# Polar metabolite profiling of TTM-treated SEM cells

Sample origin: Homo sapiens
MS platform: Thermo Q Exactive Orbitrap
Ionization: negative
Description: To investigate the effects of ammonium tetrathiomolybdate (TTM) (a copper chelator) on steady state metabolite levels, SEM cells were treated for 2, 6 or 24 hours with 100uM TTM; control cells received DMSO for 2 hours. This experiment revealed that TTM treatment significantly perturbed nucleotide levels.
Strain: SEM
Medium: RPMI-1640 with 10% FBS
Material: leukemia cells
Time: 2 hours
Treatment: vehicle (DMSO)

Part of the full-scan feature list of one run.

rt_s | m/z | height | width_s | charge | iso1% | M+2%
431 | 293.068 | 8.5e5 | 9 | - | - | -
431 | 248.045 | 7.0e5 | 5 | - | - | -
431 | 391.088 | 5.3e5 | 39 | - | - | -
431 | 176.056 | 5.0e5 | 43 | - | - | -
431 | 220.082 | 4.7e5 | 23 | - | - | -
431 | 200.056 | 4.6e5 | 37 | - | - | -
431 | 181.014 | 4.5e5 | 17 | - | - | -
431 | 320.068 | 4.1e5 | 15 | - | - | -
431 | 112.985 | 4.0e5 | 49 | - | - | -
431 | 157.050 | 3.8e5 | 33 | - | - | -
431 | 169.014 | 3.1e5 | 32 | - | - | -
431 | 323.078 | 3.1e5 | 7 | - | - | -
431 | 241.020 | 3.1e5 | 14 | - | - | -
431 | 360.093 | 2.8e5 | 13 | - | - | -
431 | 260.040 | 2.7e5 | 6 | - | - | -
431 | 378.084 | 2.5e5 | 6 | - | - | -
431 | 275.995 | 2.5e5 | 16 | - | - | -
431 | 231.031 | 2.4e5 | 5 | - | - | -
431 | 103.999 | 1.9e5 | 8 | - | - | -
433 | 249.042 | 3.0e6 | 7 | - | - | -
433 | 263.057 | 2.0e6 | 7 | - | - | -
433 | 242.028 | 1.3e6 | 16 | - | - | -
433 | 376.057 | 4.7e5 | 8 | - | - | -
433 | 331.047 | 4.0e5 | 9 | - | - | -
433 | 95.980 | 3.9e5 | 32 | - | - | -
433 | 100.985 | 3.2e5 | 39 | - | - | -
433 | 321.046 | 3.0e5 | 29 | - | - | -
433 | 409.098 | 2.9e5 | 7 | - | - | -
433 | 308.051 | 2.9e5 | 20 | - | - | -
433 | 169.087 | 2.8e5 | 7 | - | - | -
433 | 306.083 | 2.5e5 | 10 | - | - | -
434 | 233.047 | 3.3e6 | 24 | - | - | -
434 | 228.062 | 1.7e6 | 21 | - | - | -
434 | 288.072 | 1.6e6 | 17 | - | - | -
434 | 276.040 | 1.5e6 | 8 | - | - | -
434 | 377.053 | 1.5e6 | 43 | - | - | -
434 | 245.077 | 1.4e6 | 17 | - | - | -
434 | 419.083 | 5.7e5 | 18 | - | - | -
434 | 286.970 | 3.5e5 | 6 | - | - | -
434 | 290.057 | 3.1e5 | 7 | - | - | -
